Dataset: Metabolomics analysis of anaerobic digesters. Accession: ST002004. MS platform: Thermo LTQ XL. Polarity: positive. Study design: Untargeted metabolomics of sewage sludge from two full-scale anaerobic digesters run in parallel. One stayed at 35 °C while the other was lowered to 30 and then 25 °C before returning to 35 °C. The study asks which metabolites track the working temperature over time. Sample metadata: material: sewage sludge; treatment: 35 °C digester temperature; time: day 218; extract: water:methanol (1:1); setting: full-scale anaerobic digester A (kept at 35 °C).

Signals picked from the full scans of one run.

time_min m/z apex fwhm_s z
13.47 81.520 9.7e3 12 -
13.49 158.996 2.7e5 14 -
13.49 192.052 1.5e4 15 -
13.50 164.102 5.3e4 4 -
13.50 288.117 2.7e4 22 -
13.50 104.107 1.5e4 15 -
13.52 164.080 3.0e4 17 -
13.52 164.140 3.0e4 12 -
13.52 146.094 2.5e4 10 -
13.52 286.130 1.2e4 7 -
13.52 164.090 1.1e4 12 -
13.52 277.478 8.5e3 13 -
13.53 286.127 1.8e4 20 -
13.53 158.985 1.8e4 14 -
13.53 192.544 1.7e4 18 -
13.53 223.009 8.6e3 17 -
13.53 201.020 8.6e3 5 -
13.55 165.106 2.7e4 33 -
13.55 402.047 1.3e4 34 -
13.55 256.952 1.2e4 12 -
13.55 159.999 1.1e4 29 -
13.55 164.084 1.1e4 8 -
13.55 64.017 9.4e3 6 -
13.55 164.132 8.5e3 7 -
13.56 218.033 2.1e5 8 -
13.56 286.098 1.4e4 14 -
13.56 164.130 1.1e4 27 -
13.58 286.123 2.9e4 10 -
13.58 114.091 1.2e4 14 -
13.58 200.013 1.2e4 10 -
13.58 199.180 1.0e4 36 -
13.58 141.113 9.0e3 4 -
13.59 74.096 3.2e5 11 -
13.59 146.093 2.7e4 6 -
13.59 158.987 1.5e4 5 -
13.59 307.488 1.4e4 7 -
13.59 83.060 1.0e4 22 -
13.61 384.082 6.7e4 43 -
13.61 325.072 5.8e4 18 -
13.61 326.067 4.1e4 27 -
13.61 286.121 3.4e4 30 -
13.61 309.098 3.3e4 15 -
13.61 149.117 1.1e4 12 -
13.61 200.032 9.9e3 13 -
13.62 164.126 1.4e4 15 -
13.62 158.154 8.3e3 12 -
13.64 268.097 3.4e4 20 -
13.64 164.095 1.3e4 6 -
13.64 176.996 1.1e4 11 -
13.65 101.071 2.6e4 17 -
13.67 158.985 2.3e4 9 -
13.67 200.028 2.3e4 45 -
13.67 286.129 1.5e4 6 -
13.67 274.187 1.1e4 9 -
13.67 320.094 1.0e4 12 -
13.68 88.075 1.9e5 20 -
13.70 158.996 2.2e5 6 -
13.70 199.001 1.5e5 44 -
13.70 240.999 4.7e4 50 -
13.70 260.197 1.9e4 23 -
13.70 99.091 1.8e4 24 -
13.70 75.099 1.2e4 8 -
13.70 324.062 1.2e4 10 -
13.71 123.091 3.0e5 14 -
13.71 286.120 3.5e4 17 -
13.71 159.970 1.4e4 43 -
13.71 80.993 1.0e4 28 -
13.71 195.122 8.6e3 12 -
13.73 114.091 1.9e4 15 -
13.73 193.142 1.1e4 59 -
13.74 157.974 2.9e4 44 -
13.76 105.042 1.7e4 15 -
13.76 256.954 8.8e3 9 -
13.76 82.026 8.6e3 12 -
13.77 200.996 5.3e4 32 -
13.77 268.103 3.3e4 35 -
13.77 463.303 1.3e4 28 -
13.77 65.019 1.2e4 13 -
13.77 202.994 9.4e3 25 -
13.79 326.067 3.8e4 13 -
13.79 60.063 1.9e4 12 -
13.79 114.091 1.5e4 15 -
13.80 118.086 1.6e4 8 -
13.80 130.491 1.2e4 5 -
13.80 282.012 1.1e4 12 -
13.82 166.106 3.6e5 107 -
13.82 74.096 3.4e5 25 -
13.82 164.049 2.9e4 359 -
13.82 139.989 8.9e3 12 -
13.83 175.001 2.9e4 44 -
13.83 196.918 1.8e4 21 -
13.83 269.098 1.4e4 12 -
13.83 357.989 1.2e4 16 -
13.83 256.947 1.0e4 28 -
13.83 60.057 8.3e3 9 -
13.84 164.093 1.7e4 25 -
13.84 96.921 1.4e4 8 -
13.84 294.929 1.4e4 14 -
13.84 355.991 1.0e4 32 -
13.84 146.980 9.7e3 13 -
13.84 100.112 8.6e3 29 -
13.86 192.141 1.2e5 61 -
13.86 325.072 3.8e4 6 -
13.86 81.987 3.5e4 33 -
13.86 609.176 1.1e4 12 -
13.86 256.950 9.6e3 11 -
13.87 98.975 3.8e4 7 -
13.87 104.992 2.3e4 35 -
13.87 317.989 1.5e4 9 -
13.87 104.106 1.3e4 33 -
13.89 309.098 2.4e4 11 -
13.89 99.091 1.5e4 12 -
13.89 77.004 9.2e3 29 -
13.89 324.059 9.1e3 7 -
13.90 286.106 2.6e4 20 -
13.90 167.110 1.8e4 12 -
13.90 278.921 1.2e4 15 -
13.90 218.974 8.9e3 10 -
13.90 158.153 8.1e3 6 -
13.92 163.133 8.6e3 8 -
13.93 200.018 2.7e4 38 -
13.93 114.091 2.5e4 37 -
13.95 193.144 1.4e4 15 -
13.95 356.472 1.3e4 24 -
13.96 88.075 2.1e5 12 -
13.96 325.072 4.8e4 7 -
13.96 164.171 3.1e4 142 -
13.96 268.097 2.1e4 25 -
13.96 59.062 8.6e3 6 -
13.98 99.091 2.0e4 8 -
13.98 254.938 1.1e4 19 -
13.99 164.107 1.3e5 12 -
13.99 286.121 3.7e4 35 -
13.99 200.018 3.2e4 18 -
13.99 326.068 3.1e4 20 -
13.99 158.986 1.8e4 18 -
13.99 240.015 1.0e4 24 -
14.01 158.984 2.2e4 17 -
14.01 316.001 2.0e4 39 -
14.01 199.180 1.3e4 22 -
14.01 358.012 1.1e4 26 -
14.01 200.032 8.6e3 7 -
14.02 146.099 2.3e4 54 -
14.04 112.895 1.3e4 27 -
14.04 81.520 1.0e4 13 -
14.04 211.505 9.7e3 6 -
14.05 146.094 3.3e4 16 -
14.05 101.071 3.2e4 50 -
14.05 288.117 2.4e4 31 -
14.05 166.116 1.7e4 8 -
14.05 286.098 1.3e4 10 -
14.05 307.488 9.9e3 10 -
14.05 149.117 8.2e3 10 -
14.07 207.159 1.2e4 20 -
14.08 165.107 2.9e4 35 -
14.08 435.250 8.4e3 14 -
14.11 325.072 4.3e4 13 -
14.11 286.106 2.7e4 25 -
14.11 166.114 2.7e4 41 -
14.11 309.099 2.1e4 8 -
14.11 164.125 1.4e4 8 -
14.11 159.999 9.2e3 7 -
14.13 255.989 8.9e3 5 -
14.14 74.096 3.5e5 35 1
14.14 326.065 2.5e4 16 -
14.16 123.091 3.3e5 9 -
14.16 202.019 1.3e4 25 -
14.16 256.951 1.1e4 12 -
14.16 164.082 8.3e3 9 -
14.17 77.071 1.5e4 57 -
14.17 286.129 1.1e4 10 -
14.17 176.139 8.8e3 23 -
14.19 218.996 1.7e4 28 -
14.19 377.007 1.6e4 15 -
14.19 255.939 1.5e4 36 -
14.20 298.994 9.4e3 19 -
14.20 317.989 9.4e3 11 -
14.21 158.996 3.1e5 26 -
14.21 98.975 3.8e4 9 -
14.21 164.140 1.6e4 12 -
14.21 324.061 1.2e4 28 -
14.21 199.180 1.0e4 5 -
14.21 77.004 8.6e3 10 -
14.23 99.091 1.7e4 21 -
14.23 102.033 1.1e4 13 -
14.24 165.050 3.1e5 3 -
14.24 180.974 1.8e4 17 -
14.26 164.089 1.4e4 14 -
14.26 479.276 9.3e3 7 -
14.26 177.007 8.2e3 14 -
14.27 184.062 5.1e4 17 -
14.27 307.062 2.8e4 11 -
14.27 146.095 2.4e4 5 -
14.27 322.988 1.6e4 12 -
14.27 244.066 1.3e4 18 -
14.27 225.022 1.1e4 11 -
14.27 255.955 1.1e4 36 -
14.27 60.057 9.1e3 7 -
14.29 202.056 2.5e5 13 1
14.29 142.034 1.1e5 12 -
14.29 185.046 1.1e5 15 -
14.29 266.036 8.5e4 11 1
14.29 203.040 4.7e4 14 -
14.29 206.027 1.7e4 15 -
14.29 361.029 1.1e4 20 -
14.30 282.013 1.4e5 22 -
14.30 201.072 1.3e5 12 1
14.30 124.024 8.2e4 12 1
14.30 166.051 5.0e4 13 -
14.30 225.072 4.0e4 12 -
14.30 338.963 2.0e4 20 -
14.30 382.999 1.5e4 8 -
14.30 326.057 1.2e4 10 -
14.30 164.092 1.2e4 5 -
14.30 285.030 8.4e3 11 -
14.32 301.008 1.1e5 21 1
14.32 300.024 3.1e4 27 -
14.32 284.046 3.1e4 8 -
14.32 286.122 2.1e4 44 -
14.32 98.975 1.9e4 10 -
14.32 98.000 1.3e4 12 -
14.33 175.118 3.8e4 14 -
14.33 240.986 3.2e4 21 -
14.33 164.121 2.0e4 5 -
14.33 342.035 1.6e4 10 -
14.33 118.086 1.1e4 9 -
14.33 155.154 8.8e3 19 -
14.35 307.012 1.1e4 9 -
14.35 143.035 1.1e4 10 -
14.36 100.112 9.5e3 13 -
14.38 368.104 3.7e4 11 -
14.38 143.018 3.1e4 14 -
14.38 184.064 2.3e4 6 -
14.38 283.014 1.4e4 20 -
14.38 183.548 1.2e4 12 -
14.38 310.092 1.1e4 8 -
14.38 186.049 1.1e4 12 -
14.39 144.032 1.1e4 15 -
14.39 163.132 1.0e4 13 -
14.41 164.122 1.4e4 7 -
14.41 246.181 1.2e4 16 -
14.41 240.974 1.0e4 15 -
14.42 322.990 2.0e4 14 -
14.42 141.113 1.2e4 4 -
14.42 126.022 1.1e4 14 -
14.44 105.042 2.3e4 16 -
14.44 194.729 8.6e3 27 -
14.45 325.073 3.3e4 11 -
14.45 98.975 2.1e4 10 -
14.45 288.117 1.5e4 9 -
14.47 146.093 2.7e4 15 -
14.47 146.099 2.0e4 35 -
14.47 99.091 1.5e4 14 -
14.47 89.079 9.6e3 7 -
14.47 142.024 8.2e3 11 -
14.48 164.140 2.8e4 18 -
14.50 158.012 2.3e5 11 -
14.50 219.013 1.0e4 14 -
14.52 200.018 3.5e4 24 -
14.52 81.987 3.4e4 5 -
14.52 268.096 3.0e4 12 -
14.52 284.011 2.7e4 6 -
14.52 398.976 1.7e4 27 -
14.52 239.106 1.4e4 19 -
14.52 211.007 1.2e4 10 -
14.52 193.143 1.1e4 14 -
14.52 222.026 9.1e3 5 -
14.54 183.047 6.4e4 10 2
14.54 220.021 3.8e4 22 -
14.54 298.994 3.4e4 5 -
14.54 200.031 2.0e4 6 -
14.54 200.042 1.7e4 14 -
14.54 302.011 8.9e3 12 -
14.54 202.072 8.7e3 7 -
14.55 123.091 2.9e5 12 -
14.55 204.015 7.1e4 44 -
14.55 102.033 1.8e4 11 -
14.57 90.525 3.0e4 9 -
14.57 223.010 1.6e4 9 -
14.57 256.956 1.1e4 8 -
14.57 260.957 1.1e4 20 -
14.57 348.483 1.1e4 11 -
14.58 256.951 2.1e4 10 -
14.58 185.021 1.7e4 15 -
14.58 288.116 1.6e4 12 -
14.58 199.180 1.5e4 87 -
14.58 243.287 1.4e4 30 -
14.58 199.982 1.2e4 19 -
14.58 415.957 1.1e4 19 -
14.58 259.060 1.0e4 12 -
14.58 194.728 9.4e3 35 -
14.60 202.027 2.8e4 42 -
14.60 301.984 1.3e4 26 -
14.61 98.975 5.1e4 11 -
14.61 474.977 2.5e4 5 -
14.61 158.986 1.6e4 6 -
14.63 384.082 5.3e4 61 -
14.63 81.520 4.9e4 12 -
14.63 241.528 4.3e4 49 -
14.63 90.525 2.4e4 5 -
14.63 164.129 1.8e4 10 -
14.63 201.020 1.8e4 25 -
14.63 320.523 1.8e4 27 -
14.63 164.094 1.6e4 15 -
14.64 260.044 1.6e5 59 -
14.64 200.014 2.0e4 16 -
14.64 262.042 1.9e4 46 -
14.64 200.010 1.3e4 12 -
14.64 141.113 1.1e4 14 -
14.64 299.987 1.1e4 5 -
14.64 198.483 1.0e4 9 -
14.66 196.952 2.8e5 16 -
14.66 256.964 2.8e5 35 1
14.66 201.026 2.7e5 35 -
14.66 354.941 6.8e4 50 -
14.66 200.027 6.2e4 15 -
14.66 316.001 6.0e4 46 -
14.66 200.018 5.7e4 15 -
14.66 241.049 5.2e4 56 -
14.66 202.019 2.1e4 27 -
14.66 107.031 1.5e4 19 -
14.67 123.091 2.9e5 8 -
14.67 217.049 5.2e4 48 -
14.67 474.974 3.6e4 28 -
14.67 326.067 2.4e4 16 -
14.67 192.544 2.2e4 6 -
14.67 114.091 2.0e4 12 -
14.67 99.091 2.0e4 5 -
14.67 200.012 1.6e4 21 -
14.67 164.126 1.3e4 18 -
14.67 168.122 1.2e4 45 -
14.69 98.975 4.6e4 5 -
14.69 146.094 2.8e4 4 -
14.69 100.112 8.9e3 16 -
14.70 158.012 3.6e5 5 -
14.70 200.032 2.5e4 12 -
14.70 228.493 1.5e4 6 -
14.70 286.483 1.1e4 10 -
14.70 309.098 1.1e4 12 -
14.72 81.520 2.6e4 6 -
14.72 277.477 2.5e4 21 -
14.72 208.557 2.2e4 30 -
14.72 192.052 2.0e4 31 -
14.72 237.978 1.7e4 19 -
14.72 288.117 1.3e4 28 -
14.72 253.940 1.1e4 12 -
14.72 163.132 1.0e4 11 -
14.72 221.022 9.9e3 14 -
14.73 338.967 5.0e4 52 -
14.73 219.036 3.2e4 35 -
14.73 358.012 2.6e4 12 -
14.73 177.007 2.2e4 42 -
14.73 143.994 1.6e4 16 -
14.73 256.946 1.3e4 17 -
14.73 255.955 9.1e3 9 -
14.75 74.096 2.4e5 4 -
14.75 222.005 3.8e4 43 -
14.75 286.107 2.4e4 11 -
14.75 164.140 1.8e4 11 -
14.75 197.955 1.3e4 54 -
14.76 414.953 7.0e4 40 -
14.76 200.019 5.6e4 14 -
14.78 81.988 2.6e4 15 -
14.78 198.950 1.8e4 80 -
14.78 139.991 1.6e4 12 -
14.78 168.122 1.4e4 5 -
14.78 139.999 1.3e4 20 -
14.78 219.013 1.2e4 9 -
14.78 166.051 1.1e4 8 -
14.78 211.505 8.5e3 16 -
14.79 158.012 3.4e5 4 -
14.79 256.973 6.5e4 92 -
14.79 377.007 4.2e4 43 -
14.79 218.996 3.3e4 23 -
14.79 307.488 2.1e4 35 -
14.79 158.983 2.0e4 18 -
14.79 256.954 1.9e4 9 -
14.79 223.010 1.6e4 33 -
14.79 139.989 1.4e4 34 -
14.79 164.124 1.3e4 8 -
14.81 256.950 2.0e4 7 -
14.81 102.034 1.9e4 20 -
14.82 98.975 5.0e4 9 -
14.82 146.094 1.4e4 11 -
14.82 303.068 9.2e3 28 -
14.82 99.531 9.1e3 9 -
14.84 183.047 6.8e4 37 -
14.84 356.472 2.8e4 14 -
14.84 81.520 2.5e4 15 -
14.84 305.088 1.9e4 6 -
14.84 324.061 1.5e4 12 -
14.84 77.004 9.4e3 19 -
14.85 74.096 3.1e5 9 1
14.85 146.093 3.0e4 10 -
14.85 101.071 2.8e4 26 -
14.85 159.015 1.2e4 20 -
14.85 213.934 8.1e3 4 -
14.86 158.981 1.1e4 17 -
14.88 200.014 2.9e4 12 -
14.88 419.276 1.2e4 33 -
